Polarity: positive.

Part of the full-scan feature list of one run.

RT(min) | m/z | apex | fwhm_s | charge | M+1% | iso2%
0.85 | 105.111 | 1.2e2 | 4 | - | - | -
0.85 | 104.356 | 7.9e1 | 2 | - | - | -
0.85 | 131.052 | 6.4e1 | 4 | - | - | -
0.86 | 214.055 | 1.3e2 | 3 | - | - | -
0.86 | 102.053 | 9.5e1 | 4 | - | - | -
0.86 | 120.065 | 3.5e1 | 3 | - | - | -
0.87 | 159.074 | 1.6e2 | 3 | - | - | -
0.87 | 298.983 | 3.5e1 | 5 | - | - | -
0.88 | 221.023 | 4.7e1 | 3 | - | - | -
0.89 | 379.058 | 4.9e1 | 3 | - | - | -
0.89 | 405.006 | 3.9e1 | 11 | - | - | -
0.90 | 301.038 | 6.6e1 | 5 | - | - | -
0.91 | 191.100 | 3.9e1 | 2 | - | - | -
0.92 | 1543.350 | 1.4e2 | 3 | - | - | -
0.92 | 824.143 | 1.2e2 | 3 | - | - | -
0.92 | 1201.222 | 9.7e1 | 3 | - | - | -
0.92 | 203.148 | 5.7e1 | 2 | - | - | -
0.92 | 235.092 | 4.5e1 | 4 | - | - | -
0.93 | 361.132 | 1.4e2 | 3 | - | - | -
0.93 | 289.088 | 1.3e2 | 3 | - | - | -
0.93 | 263.083 | 1.2e2 | 6 | - | - | -
0.93 | 476.154 | 1.2e2 | 3 | - | - | -
0.93 | 1227.355 | 1.1e2 | 2 | - | - | -
0.93 | 702.252 | 8.1e1 | 2 | - | - | -
0.93 | 109.027 | 5.2e1 | 3 | - | - | -
0.93 | 115.038 | 4.6e1 | 5 | - | - | -
0.93 | 204.086 | 3.8e1 | 4 | - | - | -
0.94 | 448.157 | 1.6e2 | 3 | - | - | -
0.94 | 739.150 | 1.6e2 | 3 | - | - | -
0.94 | 177.039 | 1.5e2 | 3 | - | - | -
0.94 | 141.016 | 1.2e2 | 2 | - | - | -
0.94 | 541.126 | 1.2e2 | 2 | - | - | -
0.94 | 603.139 | 1.2e2 | 2 | - | - | -
0.94 | 384.072 | 1.1e2 | 3 | 1 | 41 | -
0.94 | 738.141 | 8.6e1 | 4 | - | - | -
0.94 | 176.108 | 6.6e1 | 3 | - | - | -
0.94 | 225.013 | 6.4e1 | 3 | - | - | -
0.94 | 238.034 | 5.5e1 | 2 | - | - | -
0.94 | 411.077 | 5.3e1 | 4 | - | - | -
0.94 | 610.208 | 5.2e1 | 2 | - | - | -
0.94 | 839.133 | 3.2e1 | 4 | - | - | -
0.94 | 822.168 | 3.1e1 | 3 | - | - | -
0.95 | 134.044 | 3.6e1 | 4 | - | - | -
0.95 | 573.053 | 3.3e1 | 6 | - | - | -
0.96 | 365.094 | 1.3e2 | 5 | - | - | -
0.96 | 482.020 | 6.8e1 | 3 | - | - | -
0.97 | 518.998 | 3.1e1 | 5 | - | - | -
0.98 | 177.036 | 4.2e1 | 11 | - | - | -
0.99 | 118.085 | 1.0e2 | 6 | - | - | -
0.99 | 460.196 | 8.0e1 | 4 | 1 | 18 | -
0.99 | 174.891 | 3.0e1 | 4 | - | - | -
1.01 | 230.986 | 8.0e1 | 13 | - | - | -
1.02 | 495.011 | 1.1e2 | 8 | - | - | -
1.02 | 778.049 | 3.1e1 | 5 | - | - | -
1.04 | 531.054 | 3.8e1 | 4 | - | - | -
1.06 | 756.073 | 6.0e1 | 7 | - | - | -
1.07 | 756.065 | 6.1e1 | 5 | - | - | -
1.09 | 437.948 | 3.0e1 | 6 | - | - | -
1.12 | 435.947 | 9.5e1 | 12 | - | - | -
1.12 | 319.038 | 4.5e1 | 5 | - | - | -
1.12 | 543.124 | 5.2e1 | 5 | - | - | -
1.13 | 263.012 | 6.1e1 | 5 | - | - | -
1.13 | 229.963 | 3.6e1 | 4 | - | - | -
1.14 | 320.037 | 3.9e1 | 10 | - | - | -
1.14 | 756.062 | 3.1e1 | 3 | - | - | -
1.18 | 435.952 | 6.3e1 | 4 | - | - | -
1.18 | 413.951 | 3.8e1 | 5 | - | - | -
1.18 | 319.033 | 3.4e1 | 3 | - | - | -
1.20 | 310.083 | 9.3e1 | 8 | - | - | -
1.21 | 179.044 | 1.2e2 | 6 | - | - | -
1.21 | 310.087 | 9.7e1 | 4 | - | - | -
1.21 | 589.995 | 4.2e1 | 5 | - | - | -
1.21 | 162.018 | 3.1e1 | 4 | - | - | -
1.21 | 810.933 | 3.0e1 | 6 | - | - | -
1.22 | 177.035 | 1.0e2 | 3 | - | - | -
1.22 | 141.016 | 9.8e1 | 5 | - | - | -
1.22 | 340.079 | 3.9e1 | 9 | - | - | -
1.23 | 693.029 | 3.1e1 | 6 | 1 | 35 | -
1.24 | 360.037 | 3.3e1 | 11 | - | - | -
1.29 | 344.080 | 3.0e1 | 3 | - | - | -
1.31 | 130.085 | 9.1e1 | 2 | - | - | -
1.31 | 146.092 | 3.6e1 | 3 | - | - | -
1.32 | 319.040 | 3.9e1 | 6 | - | - | -
1.32 | 158.961 | 3.7e1 | 8 | - | - | -
1.33 | 334.996 | 5.2e1 | 9 | - | - | -
1.33 | 320.034 | 4.4e1 | 7 | - | - | -
1.33 | 639.112 | 3.8e1 | 4 | - | - | -
1.33 | 677.060 | 3.5e1 | 13 | - | - | -
1.34 | 705.076 | 8.7e1 | 15 | 1 | 28 | -
1.34 | 124.037 | 6.4e1 | 4 | - | - | -
1.34 | 693.027 | 4.2e1 | 3 | - | - | -
1.34 | 335.999 | 3.6e1 | 12 | - | - | -
1.34 | 810.947 | 3.2e1 | 6 | - | - | -
1.34 | 233.057 | 4.0e1 | 8 | - | - | -
1.35 | 280.079 | 1.2e2 | 9 | - | - | -
1.35 | 113.963 | 5.7e1 | 36 | - | - | -
1.35 | 287.966 | 3.1e1 | 6 | - | - | -
1.35 | 503.983 | 3.0e1 | 5 | - | - | -
1.36 | 139.048 | 6.4e1 | 5 | - | - | -
1.36 | 360.035 | 4.2e1 | 12 | - | - | -
1.36 | 128.949 | 3.2e1 | 31 | - | - | -
1.40 | 158.958 | 4.5e1 | 4 | - | - | -
1.41 | 705.070 | 1.5e2 | 10 | - | - | -
1.42 | 413.959 | 5.2e1 | 3 | - | - | -
1.44 | 133.031 | 8.7e1 | 7 | - | - | -
1.44 | 104.052 | 3.4e1 | 6 | - | - | -
1.45 | 150.056 | 1.5e2 | 6 | - | - | -
1.45 | 133.029 | 8.5e1 | 6 | - | - | -
1.45 | 706.073 | 4.6e1 | 8 | - | - | -
1.45 | 707.079 | 4.1e1 | 6 | - | - | -
1.45 | 722.030 | 3.1e1 | 4 | - | - | -
1.46 | 340.075 | 9.2e1 | 7 | - | - | -
1.46 | 291.058 | 3.4e1 | 6 | - | - | -
1.47 | 615.158 | 5.9e1 | 5 | - | - | -
1.48 | 233.055 | 1.6e2 | 7 | - | - | -
1.48 | 308.514 | 9.9e1 | 2 | - | - | -
1.48 | 721.033 | 6.2e1 | 5 | - | - | -
1.48 | 615.169 | 6.0e1 | 5 | - | - | -
1.48 | 158.961 | 5.4e1 | 11 | - | - | -
1.48 | 707.066 | 4.9e1 | 8 | - | - | -
1.48 | 308.588 | 4.4e1 | 5 | - | - | -
1.49 | 162.019 | 1.1e2 | 8 | - | - | -
1.49 | 113.961 | 4.6e1 | 4 | - | - | -
1.50 | 1080.069 | 5.2e1 | 11 | 1 | 67 | 61
1.50 | 667.116 | 4.6e1 | 7 | - | - | -
1.50 | 1079.069 | 3.3e1 | 7 | - | - | -
1.52 | 664.107 | 1.3e2 | 5 | - | - | -
1.52 | 524.052 | 3.9e1 | 3 | - | - | -
1.52 | 542.056 | 3.2e1 | 5 | - | - | -
1.53 | 665.096 | 3.6e1 | 3 | - | - | -
1.53 | 123.052 | 3.0e1 | 6 | - | - | -
1.55 | 129.018 | 3.9e1 | 6 | - | - | -
1.56 | 304.041 | 7.0e1 | 6 | - | - | -
1.56 | 454.982 | 3.0e1 | 3 | - | - | -
1.57 | 320.035 | 4.7e1 | 5 | - | - | -
1.57 | 335.999 | 3.9e1 | 11 | - | - | -
1.59 | 692.023 | 6.7e1 | 9 | - | - | -
1.60 | 397.988 | 7.7e1 | 8 | - | - | -
1.60 | 412.945 | 4.1e1 | 8 | - | - | -
1.61 | 413.953 | 7.3e1 | 22 | - | - | -
1.61 | 302.065 | 4.4e1 | 6 | - | - | -
1.62 | 567.037 | 3.1e1 | 3 | - | - | -
1.62 | 287.965 | 1.2e2 | 9 | - | - | -
1.62 | 677.064 | 1.0e2 | 9 | 1 | 34 | -
1.62 | 695.030 | 5.7e1 | 5 | - | - | -
1.62 | 1102.059 | 4.6e1 | 7 | - | - | -
1.62 | 334.998 | 4.3e1 | 9 | - | - | -
1.62 | 757.025 | 3.9e1 | 4 | - | - | -
1.62 | 451.019 | 3.1e1 | 11 | - | - | -
1.63 | 576.006 | 1.0e2 | 9 | - | - | -
1.63 | 719.065 | 7.5e1 | 6 | 1 | 23 | 24
1.63 | 319.040 | 4.4e1 | 11 | - | - | -
1.63 | 661.092 | 3.9e1 | 9 | - | - | -
1.64 | 1052.063 | 9.9e1 | 8 | 1 | 53 | 59
1.64 | 663.074 | 8.6e1 | 11 | 1 | 32 | -
1.64 | 415.957 | 5.1e1 | 14 | - | - | -
1.64 | 450.018 | 3.6e1 | 11 | - | - | -
1.64 | 1022.106 | 3.5e1 | 5 | - | - | -
1.65 | 693.030 | 1.2e2 | 9 | 1 | 37 | -
1.66 | 304.040 | 9.4e1 | 7 | - | - | -
1.66 | 790.009 | 3.1e1 | 7 | - | - | -
1.68 | 130.048 | 1.6e2 | 9 | - | - | -
1.71 | 211.961 | 6.7e1 | 6 | - | - | -
1.72 | 228.965 | 6.3e1 | 6 | - | - | -
1.72 | 326.964 | 5.3e1 | 4 | - | - | -
1.73 | 256.958 | 3.5e1 | 7 | - | - | -
1.75 | 121.036 | 3.0e1 | 6 | - | - | -
1.78 | 158.959 | 8.2e1 | 8 | - | - | -
1.78 | 170.080 | 3.1e1 | 3 | - | - | -
1.80 | 141.957 | 1.2e2 | 77 | - | - | -
1.83 | 173.137 | 1.5e2 | 4 | - | - | -
1.83 | 186.957 | 3.6e1 | 5 | - | - | -
1.84 | 333.135 | 1.1e2 | 4 | - | - | -
1.86 | 102.011 | 3.3e1 | 12 | - | - | -
1.87 | 482.094 | 7.0e1 | 3 | 1 | 20 | -
1.87 | 346.048 | 4.4e1 | 3 | - | - | -
1.88 | 312.125 | 1.1e2 | 3 | - | - | -
1.88 | 484.109 | 1.1e2 | 5 | - | - | -
1.88 | 101.022 | 4.4e1 | 3 | - | - | -
1.89 | 308.081 | 9.7e1 | 4 | - | - | -
1.89 | 136.073 | 7.9e1 | 3 | - | - | -
1.89 | 355.069 | 6.9e1 | 3 | - | - | -
1.89 | 538.125 | 3.2e1 | 4 | - | - | -
1.89 | 165.052 | 1.5e2 | 3 | - | - | -
1.90 | 113.022 | 3.7e1 | 3 | - | - | -
1.90 | 123.040 | 3.4e1 | 4 | - | - | -
1.92 | 170.044 | 4.6e1 | 4 | - | - | -
1.92 | 130.005 | 3.0e1 | 15 | - | - | -
1.94 | 130.008 | 3.5e1 | 10 | - | - | -
1.97 | 265.082 | 4.9e1 | 3 | - | - | -
1.97 | 241.151 | 4.6e1 | 12 | - | - | -
1.97 | 449.217 | 3.5e1 | 3 | - | - | -
1.99 | 176.035 | 5.9e1 | 4 | - | - | -
1.99 | 613.171 | 3.3e1 | 4 | - | - | -
2.01 | 138.090 | 6.1e1 | 5 | - | - | -
2.02 | 412.149 | 6.2e1 | 3 | - | - | -
2.02 | 128.950 | 6.0e1 | 24 | 1 | 14 | -
2.02 | 473.205 | 5.0e1 | 3 | - | - | -
2.03 | 164.070 | 7.6e1 | 3 | - | - | -
2.04 | 148.052 | 6.4e1 | 4 | - | - | -
2.04 | 145.926 | 3.4e1 | 6 | - | - | -
2.05 | 164.072 | 1.1e2 | 4 | - | - | -
2.05 | 116.069 | 8.0e1 | 4 | - | - | -
2.05 | 152.057 | 5.3e1 | 3 | - | - | -
2.05 | 149.043 | 3.7e1 | 2 | - | - | -
2.06 | 133.104 | 3.4e1 | 4 | - | - | -
2.07 | 307.081 | 3.3e1 | 8 | - | - | -
2.08 | 392.105 | 3.9e1 | 4 | - | - | -
2.09 | 613.186 | 4.3e1 | 11 | - | - | -
2.09 | 241.152 | 3.4e1 | 4 | - | - | -
2.14 | 130.008 | 3.4e1 | 8 | - | - | -
2.24 | 282.151 | 8.0e1 | 3 | - | - | -
2.24 | 319.048 | 5.9e1 | 3 | - | - | -
2.24 | 145.046 | 3.0e1 | 5 | - | - | -
2.25 | 303.079 | 3.7e1 | 4 | - | - | -
2.26 | 132.046 | 7.4e1 | 4 | - | - | -
2.26 | 347.008 | 3.5e1 | 3 | - | - | -
2.37 | 146.059 | 1.2e2 | 2 | - | - | -
2.40 | 227.072 | 6.9e1 | 3 | - | - | -
2.41 | 209.041 | 1.6e2 | 2 | - | - | -
2.41 | 180.064 | 9.9e1 | 3 | - | - | -
2.41 | 117.036 | 7.1e1 | 3 | - | - | -
2.41 | 568.159 | 5.8e1 | 3 | - | - | -
2.41 | 415.011 | 4.7e1 | 2 | - | - | -
2.41 | 163.041 | 4.5e1 | 4 | - | - | -
2.41 | 183.966 | 3.7e1 | 4 | - | - | -
2.41 | 233.001 | 3.5e1 | 2 | - | - | -
2.43 | 164.068 | 7.5e1 | 2 | - | - | -
2.45 | 125.022 | 8.0e1 | 3 | - | - | -
2.45 | 357.992 | 6.5e1 | 2 | - | - | -
2.45 | 322.106 | 6.1e1 | 3 | - | - | -
2.45 | 359.002 | 4.6e1 | 4 | - | - | -
2.46 | 329.051 | 5.8e1 | 2 | - | - | -
2.46 | 143.034 | 3.1e1 | 5 | - | - | -
2.50 | 186.954 | 5.8e1 | 22 | - | - | -
2.52 | 370.090 | 3.9e1 | 3 | - | - | -
2.53 | 127.037 | 1.2e2 | 3 | - | - | -
2.53 | 311.069 | 1.1e2 | 2 | - | - | -
2.53 | 327.043 | 7.5e1 | 4 | - | - | -
2.53 | 109.026 | 4.9e1 | 3 | - | - | -
2.55 | 385.098 | 4.9e1 | 4 | - | - | -
2.55 | 223.052 | 3.5e1 | 3 | - | - | -
2.57 | 167.089 | 1.2e2 | 2 | - | - | -
2.57 | 131.048 | 4.2e1 | 3 | - | - | -
2.57 | 149.058 | 3.2e1 | 3 | - | - | -
2.60 | 344.080 | 3.4e1 | 4 | - | - | -
2.62 | 342.107 | 3.0e1 | 6 | - | - | -
2.63 | 365.187 | 3.0e1 | 4 | - | - | -
2.64 | 158.079 | 8.6e1 | 6 | - | - | -
2.64 | 358.087 | 6.2e1 | 5 | 1 | 36 | -
2.67 | 130.966 | 8.3e1 | 74 | - | - | -
2.71 | 220.115 | 1.4e2 | 3 | - | - | -
2.75 | 182.041 | 5.6e1 | 2 | - | - | -
2.75 | 479.046 | 5.0e1 | 3 | - | - | -
2.82 | 439.211 | 1.1e2 | 3 | 1 | 26 | -
2.82 | 545.129 | 5.3e1 | 2 | - | - | -
2.82 | 174.968 | 5.1e1 | 3 | - | - | -
2.82 | 278.121 | 4.6e1 | 3 | - | - | -
2.82 | 314.001 | 4.3e1 | 4 | - | - | -
2.82 | 225.075 | 3.2e1 | 2 | - | - | -
2.82 | 161.058 | 3.0e1 | 4 | - | - | -
2.83 | 400.142 | 4.5e1 | 2 | - | - | -
2.83 | 238.090 | 4.2e1 | 3 | - | - | -
2.87 | 355.109 | 6.7e1 | 2 | - | - | -
2.99 | 434.005 | 7.0e1 | 2 | - | - | -
2.99 | 130.963 | 6.6e1 | 5 | - | - | -
2.99 | 244.975 | 3.5e1 | 4 | - | - | -
2.99 | 284.989 | 5.4e1 | 3 | - | - | -
2.99 | 285.996 | 4.9e1 | 3 | - | - | -
3.04 | 239.144 | 1.2e2 | 4 | - | - | -
3.14 | 158.001 | 1.0e2 | 89 | - | - | -
3.15 | 334.031 | 5.1e1 | 2 | - | - | -
3.16 | 186.953 | 4.9e1 | 5 | - | - | -
3.18 | 141.957 | 8.7e1 | 20 | - | - | -
3.19 | 339.979 | 6.7e1 | 4 | - | - | -
3.20 | 155.031 | 7.3e1 | 3 | 1 | 4 | -
3.20 | 137.022 | 3.1e1 | 3 | - | - | -
3.22 | 191.031 | 1.5e2 | 2 | - | - | -
3.24 | 189.072 | 8.4e1 | 3 | - | - | -
3.25 | 209.089 | 3.2e1 | 2 | - | - | -
3.27 | 186.955 | 6.5e1 | 32 | - | - | -
3.32 | 102.012 | 4.1e1 | 68 | - | - | -
3.33 | 277.160 | 1.1e2 | 3 | - | - | -
3.35 | 550.025 | 4.4e1 | 2 | - | - | -
3.36 | 548.030 | 1.3e2 | 4 | - | - | -
3.36 | 184.113 | 5.8e1 | 3 | - | - | -
3.36 | 351.096 | 4.6e1 | 5 | - | - | -
3.37 | 209.054 | 1.0e2 | 3 | - | - | -
3.37 | 950.029 | 6.5e1 | 3 | - | - | -
3.37 | 449.059 | 6.5e1 | 3 | - | - | -
3.37 | 367.092 | 5.5e1 | 3 | - | - | -
3.37 | 951.047 | 4.7e1 | 2 | - | - | -
3.37 | 189.047 | 4.1e1 | 3 | - | - | -
3.37 | 208.058 | 1.6e2 | 4 | - | - | -
3.37 | 393.065 | 8.3e1 | 4 | - | - | -
3.37 | 239.047 | 5.6e1 | 3 | - | - | -
3.38 | 259.120 | 6.1e1 | 3 | - | - | -
3.42 | 354.000 | 3.7e1 | 3 | - | - | -
3.43 | 225.073 | 1.4e2 | 3 | - | - | -
3.43 | 440.034 | 1.2e2 | 3 | - | - | -
3.43 | 411.084 | 5.5e1 | 4 | - | - | -
3.43 | 409.101 | 4.7e1 | 4 | - | - | -
3.44 | 193.083 | 3.1e1 | 3 | - | - | -
3.50 | 111.981 | 3.1e1 | 7 | - | - | -
3.53 | 369.108 | 7.4e1 | 7 | - | - | -
3.55 | 757.214 | 1.1e2 | 3 | - | - | -
3.55 | 154.982 | 3.2e1 | 4 | - | - | -
3.58 | 279.130 | 1.5e2 | 3 | - | - | -
3.59 | 141.958 | 7.4e1 | 90 | - | - | -
3.59 | 327.195 | 5.1e1 | 3 | - | - | -
3.64 | 186.954 | 5.8e1 | 19 | - | - | -
3.68 | 207.064 | 3.1e1 | 4 | - | - | -
3.69 | 369.113 | 1.6e2 | 3 | - | - | -
3.69 | 130.159 | 3.1e1 | 4 | - | - | -
3.69 | 149.953 | 3.0e1 | 25 | - | - | -
3.70 | 102.013 | 4.2e1 | 20 | - | - | -
3.70 | 125.023 | 4.1e1 | 2 | - | - | -
3.72 | 353.129 | 6.7e1 | 4 | - | - | -
3.74 | 795.132 | 3.8e1 | 3 | - | - | -
3.75 | 440.141 | 1.2e2 | 4 | - | - | -
3.75 | 422.132 | 9.0e1 | 2 | - | - | -
3.75 | 364.118 | 1.1e2 | 2 | - | - | -
3.75 | 400.001 | 3.6e1 | 3 | - | - | -
3.77 | 186.957 | 6.7e1 | 7 | - | - | -
3.81 | 113.962 | 1.3e2 | 91 | - | - | -
3.81 | 102.014 | 4.2e1 | 10 | - | - | -
3.83 | 307.174 | 1.4e2 | 2 | 1 | 19 | -
3.83 | 487.044 | 1.3e2 | 3 | - | - | -
3.83 | 369.111 | 1.1e2 | 6 | 1 | 21 | -
3.83 | 414.077 | 1.0e2 | 2 | - | - | -
3.83 | 811.197 | 7.9e1 | 3 | - | - | -
3.83 | 418.166 | 7.4e1 | 3 | - | - | -
3.83 | 174.968 | 6.5e1 | 5 | - | - | -
3.83 | 432.179 | 6.4e1 | 4 | - | - | -
3.83 | 599.147 | 5.3e1 | 3 | 2 | 80 | -
3.83 | 643.158 | 3.0e1 | 3 | - | - | -
3.84 | 425.078 | 1.6e2 | 4 | 1 | 29 | -
3.84 | 175.036 | 1.5e2 | 2 | - | - | -
3.84 | 409.103 | 1.2e2 | 3 | 1 | 26 | -
3.84 | 773.239 | 1.0e2 | 3 | - | - | -
3.84 | 993.251 | 6.8e1 | 2 | - | - | -
3.84 | 667.108 | 6.3e1 | 4 | - | - | -
3.84 | 801.695 | 5.3e1 | 2 | - | - | -
3.84 | 388.127 | 4.8e1 | 3 | - | - | -
3.84 | 573.137 | 4.7e1 | 3 | - | - | -
3.84 | 145.047 | 3.8e1 | 4 | - | - | -
3.84 | 792.706 | 3.3e1 | 3 | - | - | -
3.84 | 1058.225 | 3.1e1 | 2 | - | - | -
3.85 | 549.181 | 7.8e1 | 3 | - | - | -
3.85 | 325.103 | 7.2e1 | 5 | - | - | -
3.85 | 331.109 | 3.7e1 | 4 | - | - | -
3.86 | 595.162 | 1.2e2 | 5 | - | - | -
3.87 | 1010.059 | 3.8e1 | 3 | - | - | -
3.88 | 423.074 | 8.5e1 | 3 | - | - | -
3.88 | 319.137 | 7.8e1 | 3 | - | - | -
3.88 | 383.115 | 6.6e1 | 3 | - | - | -
3.88 | 479.075 | 5.5e1 | 3 | - | - | -
3.88 | 415.106 | 3.9e1 | 3 | - | - | -
3.88 | 783.223 | 3.6e1 | 3 | - | - | -
3.88 | 380.102 | 3.0e1 | 3 | - | - | -
3.89 | 398.110 | 5.1e1 | 3 | - | - | -
3.89 | 536.984 | 3.6e1 | 4 | - | - | -
3.89 | 177.076 | 3.3e1 | 3 | - | - | -
3.92 | 209.151 | 3.1e1 | 3 | - | - | -
3.94 | 524.127 | 3.3e1 | 2 | - | - | -
3.95 | 186.954 | 7.0e1 | 7 | - | - | -
3.95 | 102.013 | 4.5e1 | 19 | - | - | -
3.97 | 409.108 | 1.4e2 | 4 | - | - | -
3.97 | 208.069 | 1.4e2 | 2 | - | - | -
3.97 | 411.083 | 1.3e2 | 4 | 1 | 20 | -
3.97 | 386.111 | 1.2e2 | 3 | - | - | -
3.97 | 795.224 | 1.0e2 | 3 | - | - | -
3.97 | 175.038 | 5.2e1 | 4 | - | - | -
3.97 | 174.966 | 3.6e1 | 3 | - | - | -
3.97 | 827.162 | 3.6e1 | 3 | - | - | -
3.98 | 418.164 | 1.0e2 | 3 | - | - | -
3.98 | 224.065 | 8.6e1 | 4 | - | - | -
4.00 | 538.185 | 7.8e1 | 3 | 1 | 34 | -
4.02 | 440.108 | 9.0e1 | 3 | - | - | -
4.02 | 425.155 | 6.4e1 | 4 | - | - | -
4.02 | 161.132 | 3.9e1 | 2 | - | - | -
4.02 | 149.094 | 3.8e1 | 3 | - | - | -
4.02 | 209.150 | 3.0e1 | 4 | - | - | -
4.03 | 355.111 | 6.6e1 | 3 | 1 | 23 | -
4.06 | 379.087 | 3.2e1 | 3 | - | - | -
4.08 | 186.955 | 7.0e1 | 39 | - | - | -
4.09 | 757.215 | 5.6e1 | 4 | - | - | -
4.14 | 111.984 | 3.3e1 | 12 | - | - | -
4.14 | 154.988 | 3.3e1 | 25 | - | - | -
4.19 | 353.167 | 3.8e1 | 3 | - | - | -
4.20 | 326.057 | 8.0e1 | 3 | - | - | -
4.22 | 476.301 | 5.2e1 | 4 | - | - | -
4.25 | 487.022 | 5.1e1 | 4 | - | - | -
4.25 | 619.113 | 4.5e1 | 3 | - | - | -
4.26 | 648.071 | 1.3e2 | 3 | 1 | 43 | -
4.26 | 971.193 | 4.9e1 | 3 | - | - | -
4.27 | 699.145 | 4.8e1 | 4 | - | - | -
4.27 | 102.012 | 4.0e1 | 11 | - | - | -
4.27 | 972.184 | 3.1e1 | 2 | - | - | -
4.28 | 162.053 | 8.9e1 | 2 | - | - | -
